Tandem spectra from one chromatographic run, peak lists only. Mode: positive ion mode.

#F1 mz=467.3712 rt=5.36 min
Product m/z	INTENSITY
59.0597	6
184.0763	6
262.2574	11
356.9741	6
361.2538	12
363.2957	15
381.2979	107
435.3423	112
467.3690	999

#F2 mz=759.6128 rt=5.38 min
Product m/z	INTENSITY
184.0732	271
701.5578	999

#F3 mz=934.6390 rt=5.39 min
Product m/z	INTENSITY
415.1752	51
471.2373	67
527.2987	126
563.2250	26
581.2360	66
583.3580	27
619.2835	38
637.2990	99
639.4235	29
675.3497	61
693.3566	158
731.4171	92
749.4219	238
787.4788	20
805.4877	65
843.5326	14
861.5471	31
899.6057	12
917.6349	6
931.6115	5
934.6384	999

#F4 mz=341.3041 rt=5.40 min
Product m/z	INTENSITY
55.0586	22
57.0383	9
57.0767	25
59.0663	10
71.0887	32
81.0722	11
83.0841	8
85.1057	8
89.0592	8
109.1002	17
152.0586	46
165.0801	27
167.0863	41
175.0165	17
187.1768	23
215.0282	12
228.0962	19
229.0320	13
229.0441	37
229.0645	13
247.0493	82
341.3038	999

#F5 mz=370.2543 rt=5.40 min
Product m/z	INTENSITY
55.0606	10
67.0573	13
81.0710	9
82.0639	9
86.1006	38
93.0746	9
95.0845	13
95.0924	10
118.9208	52
118.9358	7
162.9469	224
166.0662	17
180.9599	33
184.0718	18
184.0953	13
222.0224	19
240.0289	25
262.2541	150
355.2509	18
361.2530	265
370.2566	999

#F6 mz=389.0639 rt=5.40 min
Product m/z	INTENSITY
116.9680	293
134.9783	42
195.0361	999
371.0555	247
389.0671	97

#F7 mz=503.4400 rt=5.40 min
Product m/z	INTENSITY
59.0629	884
165.0901	219
195.0333	158
309.1436	299
429.3697	999
429.4167	176
443.3924	358
468.2970	184
503.4331	932

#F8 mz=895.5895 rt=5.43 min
Product m/z	INTENSITY
184.0733	200
701.5543	999
895.5859	168

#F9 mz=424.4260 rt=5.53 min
Product m/z	INTENSITY
59.0631	999
133.0877	25
149.0211	22
239.1490	116
355.2560	42
364.1897	31
364.2570	109
364.7585	54
407.3285	30
407.3524	28
424.4268	437

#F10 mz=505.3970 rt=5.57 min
Product m/z	INTENSITY
59.0629	999
167.0716	31
308.3114	24
445.3749	48
447.3848	26

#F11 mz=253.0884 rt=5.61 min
Product m/z	INTENSITY
59.0635	431
88.9383	26
114.9524	26
116.9688	735
134.9786	57
152.9889	25
195.0368	999
253.0893	104

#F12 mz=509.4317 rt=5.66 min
Product m/z	INTENSITY
59.0627	393
71.0872	27
113.1383	24
165.0879	32
177.0883	30
195.0393	48
205.1146	12
233.1601	21
251.1777	40
289.2100	19
321.2499	25
335.2562	32
341.3205	15
373.3147	27
391.3073	18
409.3260	103
449.0021	35
451.3781	257
474.3652	36
474.3886	16
492.2924	12
509.4297	999

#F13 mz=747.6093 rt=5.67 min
Product m/z	INTENSITY
184.0732	461
465.3409	39
491.3612	12
528.4435	9
689.5597	297
729.5963	29
741.5499	13
742.5683	20
747.5991	999

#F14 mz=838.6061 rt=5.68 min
Product m/z	INTENSITY
184.0729	138
578.5187	94
694.4495	22
753.5220	98
780.5515	999
838.6085	236

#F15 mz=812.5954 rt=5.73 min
Product m/z	INTENSITY
184.0728	189
627.5309	187
752.5134	24
754.5366	999
794.6075	37
812.5924	747

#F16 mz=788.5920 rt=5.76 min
Product m/z	INTENSITY
184.0731	144
730.5359	999
788.5927	304

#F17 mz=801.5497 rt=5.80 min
Product m/z	INTENSITY
184.0731	529
185.0747	55
219.1738	999
743.5465	28
756.5436	36
780.5370	28
781.5482	31
784.5174	117
784.5494	34
799.0120	34

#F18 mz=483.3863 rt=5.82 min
Product m/z	INTENSITY
61.0154	13
77.0026	5
95.0853	17
117.0360	193
135.0469	23
177.1060	11
195.0348	8
199.1211	73
283.1710	14
284.1866	48
409.3513	149
427.3667	12
466.3770	19
483.3845	999

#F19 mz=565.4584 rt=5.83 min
Product m/z	INTENSITY
59.0633	82
116.9686	28
195.0358	281
237.0870	22
268.9474	41
295.0040	21
311.0004	66
329.0064	103
353.0503	27
371.0534	999
429.3652	30
489.3936	196
548.4057	28
550.4163	36
565.4587	430

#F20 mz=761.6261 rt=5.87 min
Product m/z	INTENSITY
184.0737	315
703.5730	999
761.6249	137

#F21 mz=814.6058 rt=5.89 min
Product m/z	INTENSITY
184.0732	134
756.5530	999
814.6064	164

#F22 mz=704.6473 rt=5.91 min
Product m/z	INTENSITY
86.0983	33
125.0008	77
184.0737	999
185.0765	452
686.5666	137
702.3154	73

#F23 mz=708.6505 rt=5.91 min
Product m/z	INTENSITY
86.1012	34
125.0020	88
184.0743	999
185.0770	601
186.0804	430
187.0837	237
188.0894	76
193.9335	51
264.2701	90
265.2793	30
503.5150	21
525.5037	21
649.4764	71
649.5141	118
690.5835	49
704.5753	221

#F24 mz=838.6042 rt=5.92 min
Product m/z	INTENSITY
184.0742	129
780.5524	999
838.6060	143

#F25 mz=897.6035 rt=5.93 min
Product m/z	INTENSITY
184.0744	194
703.5732	999
897.6022	173

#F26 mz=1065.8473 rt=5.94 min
Product m/z	INTENSITY
184.0741	137
542.4761	20
542.4963	31
666.4665	49
666.4904	75
703.5732	999
725.5543	663
1065.8435	261

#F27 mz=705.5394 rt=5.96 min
Product m/z	INTENSITY
124.9999	34
184.0733	999
185.0764	430
186.0776	190
687.5685	61
703.3142	26

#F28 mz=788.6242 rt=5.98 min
Product m/z	INTENSITY
184.0730	221
603.5322	219
647.5006	75
730.5349	72
770.6110	13
788.6227	999

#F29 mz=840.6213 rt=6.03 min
Product m/z	INTENSITY
184.0736	119
782.5657	999
840.6185	128

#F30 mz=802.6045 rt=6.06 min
Product m/z	INTENSITY
184.0733	158
619.4705	77
743.4615	80
744.5516	999

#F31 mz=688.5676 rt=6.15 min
Product m/z	INTENSITY
184.0716	46
269.2100	75
277.2152	80
287.2223	31
295.2228	122
299.2194	28
341.3066	322
369.2646	64
466.3611	35
483.3630	36
529.5195	74
535.4763	235
539.4595	106
547.5226	122
553.4833	499
565.4816	344
635.5168	196
670.5298	33
670.5578	44
671.4943	27
671.5527	27
688.5656	999

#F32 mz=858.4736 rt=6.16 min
Product m/z	INTENSITY
119.0862	75
184.0732	649
185.0761	110
186.0761	33
413.2188	90
415.2101	77
427.2509	477
539.2869	43
555.3051	24
573.3101	543
578.3749	36
672.4637	36
673.4666	124
707.3847	580
713.5056	130
800.5797	36
828.5514	68
830.5516	29
841.4550	204
841.4966	31
855.8528	42
858.4827	999

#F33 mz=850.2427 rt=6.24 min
Product m/z	INTENSITY
184.0751	30
223.0633	34
266.9997	41
281.0517	71
297.0810	30
299.0624	15
341.0175	109
355.0705	365
371.0999	315
415.0366	21
429.0899	153
445.1182	192
463.1268	16
503.1080	58
519.1416	41
577.1238	41
645.4706	16
645.4955	15
769.4915	16
792.5765	52
815.2167	153
850.2498	999

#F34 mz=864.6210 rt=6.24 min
Product m/z	INTENSITY
184.0739	111
806.5657	999
864.6200	132

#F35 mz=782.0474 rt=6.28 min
Product m/z	INTENSITY
86.0978	38
125.0001	84
184.0729	999
184.9621	21
496.3385	59
526.3268	29
780.0510	163
780.5471	27

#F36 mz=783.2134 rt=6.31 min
Product m/z	INTENSITY
86.0979	32
125.0004	66
184.0733	999
185.0765	264
781.0528	78

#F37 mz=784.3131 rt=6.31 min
Product m/z	INTENSITY
125.0001	39
184.0736	999
185.0767	366
186.0779	138
782.0536	52

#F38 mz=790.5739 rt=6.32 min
Product m/z	INTENSITY
184.0730	260
605.5486	54
649.5168	57
732.5498	28
758.5665	103
782.5661	654
790.5669	999

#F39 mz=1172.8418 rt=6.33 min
Product m/z	INTENSITY
184.0723	121
721.4703	70
745.4832	73
746.4981	43
758.5677	683
759.5663	290
760.5779	40
780.5494	605
781.5532	297
782.5659	999
783.5723	310
792.5833	42
793.6006	105
794.5784	70
795.5861	34
804.5459	857
805.5507	414
806.5710	196
808.5762	35
828.5383	43
829.5630	92
1172.8350	617

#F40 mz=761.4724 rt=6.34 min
Product m/z	INTENSITY
125.0002	29
184.0738	999
185.0766	471
186.0782	357
187.0800	51
759.1324	61

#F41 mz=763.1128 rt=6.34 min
Product m/z	INTENSITY
124.9975	45
127.0061	33
184.0745	999
185.0771	660
186.0770	579
187.0801	121
188.0832	40
758.5669	40
761.5529	32
761.6049	92

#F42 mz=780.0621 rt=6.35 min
Product m/z	INTENSITY
184.0733	534
185.0759	63
575.5019	35
597.4821	140
721.4730	168
758.5667	706
759.5710	999
760.5732	486

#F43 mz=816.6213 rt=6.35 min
Product m/z	INTENSITY
184.0737	148
758.5654	999
816.6183	138

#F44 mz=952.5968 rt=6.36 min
Product m/z	INTENSITY
184.0732	103
758.5668	999
952.5931	216

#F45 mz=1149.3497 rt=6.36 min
Product m/z	INTENSITY
184.0737	84
758.5663	999
759.5702	129
780.5481	84
781.5533	68
782.5678	506
783.5667	44
1149.3396	52

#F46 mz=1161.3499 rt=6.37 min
Product m/z	INTENSITY
184.0730	114
758.5678	842
759.5705	194
760.5792	52
780.5492	190
781.5502	173
782.5668	999
783.5704	128
804.5520	107
805.5546	109
806.5651	146
1161.3398	176

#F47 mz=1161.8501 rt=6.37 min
Product m/z	INTENSITY
184.0728	128
758.5668	999
759.5695	353
760.5782	41
780.5507	95
781.5498	103
782.5658	922
783.5700	464
784.5740	28
804.5491	49
805.5585	50
806.5652	137
807.5724	49
808.5836	179
1161.8424	111

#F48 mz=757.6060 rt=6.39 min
Product m/z	INTENSITY
124.9996	25
184.0729	999
185.0760	33

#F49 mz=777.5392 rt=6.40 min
Product m/z	INTENSITY
184.0737	38
478.2587	14
478.3251	116
479.3314	8
502.2627	9
502.3291	131
503.3282	9
521.3047	10
575.5005	59
579.5300	57
592.5331	11
637.4212	14
640.2662	11
649.4208	52
649.9274	15
664.2654	20
719.5873	13
737.4312	29
758.5655	58
759.5627	13
759.6002	12
777.5390	999

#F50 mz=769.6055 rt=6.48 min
Product m/z	INTENSITY
184.0731	182
579.5323	104
580.5359	999
597.4841	28
626.5182	23
628.5264	75
721.4792	35
752.5497	79
758.5629	360
759.5696	48

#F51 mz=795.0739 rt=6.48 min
Product m/z	INTENSITY
184.0727	447
185.0771	66
579.5309	999
605.5495	40
606.5554	34
623.4943	51
647.4871	30
653.5406	32
747.4959	39
758.5690	142
759.5684	118
771.4920	34
778.5557	132
780.5555	188
781.5483	158
782.5661	112
783.5664	88
784.5801	626
785.5824	418
786.5878	502
787.5867	285
788.5931	65

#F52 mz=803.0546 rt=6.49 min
Product m/z	INTENSITY
184.0723	154
185.0754	28
478.3338	32
502.3226	121
503.3321	50
504.3412	60
526.3314	89
527.3307	38
575.5035	44
601.5163	43
661.9241	43
744.5565	28
758.5616	73
759.5815	29
782.5546	80
782.5847	55
784.5842	142
785.5853	104
786.5821	49
786.6116	28
787.5926	61
803.0504	999

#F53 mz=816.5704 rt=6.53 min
Product m/z	INTENSITY
184.0735	153
631.5631	24
758.5669	999

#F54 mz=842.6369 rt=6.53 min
Product m/z	INTENSITY
184.0736	121
784.5816	999
842.6351	138

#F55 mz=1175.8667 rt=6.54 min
Product m/z	INTENSITY
184.0728	99
758.5651	218
759.5724	113
781.5494	28
782.5636	122
783.5711	64
784.5815	999
785.5786	400
786.5861	60
806.5728	40
807.5745	53
808.5820	239
809.5834	127
1175.8533	73

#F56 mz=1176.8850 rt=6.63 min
Product m/z	INTENSITY
184.0733	94
758.5676	67
759.5712	47
766.5812	31
767.5802	56
768.5799	35
784.5807	999
785.5833	530
786.5839	66
809.5836	22
810.5918	71
811.5942	50

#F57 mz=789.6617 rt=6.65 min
Product m/z	INTENSITY
184.0735	336
606.4917	38
729.4784	23
730.4838	207
731.6032	999
772.5846	43
784.5837	47

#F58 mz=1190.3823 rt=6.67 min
Product m/z	INTENSITY
184.0731	363
742.5689	116
758.5742	92
766.5723	381
767.5781	126
768.5815	196
769.5892	97
772.5845	151
784.5847	999
785.5832	783
786.5819	330
792.5825	95
793.5910	91
796.5671	79
796.5904	100
806.5659	223
808.5775	264
809.5796	142
810.5947	754
811.5993	524
812.6064	193
818.5948	90

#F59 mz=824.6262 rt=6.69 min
Product m/z	INTENSITY
184.0730	173
766.5732	999

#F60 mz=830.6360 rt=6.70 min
Product m/z	INTENSITY
184.0737	127
647.5017	23
771.4942	33
772.5839	999
830.6305	191

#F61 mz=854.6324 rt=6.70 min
Product m/z	INTENSITY
184.0729	124
796.5832	999
854.6339	199

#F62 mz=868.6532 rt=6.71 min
Product m/z	INTENSITY
184.0736	103
810.5992	999
868.6520	171

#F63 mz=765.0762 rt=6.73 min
Product m/z	INTENSITY
124.9991	53
184.0741	791
185.0748	219
186.0793	225
187.0824	80
478.3299	68
496.3385	92
504.3281	43
577.5280	49
579.5330	536
580.5358	403
705.4764	233
706.4802	86
734.5828	113
735.5514	85
735.5887	42
736.6003	56
742.5751	130
744.5905	275
760.5798	999
761.5822	164
765.0722	236

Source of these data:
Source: Homo sapiens
Material: fasted plasma
Method: positive mode QTOF
Clinical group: healthy control
Title: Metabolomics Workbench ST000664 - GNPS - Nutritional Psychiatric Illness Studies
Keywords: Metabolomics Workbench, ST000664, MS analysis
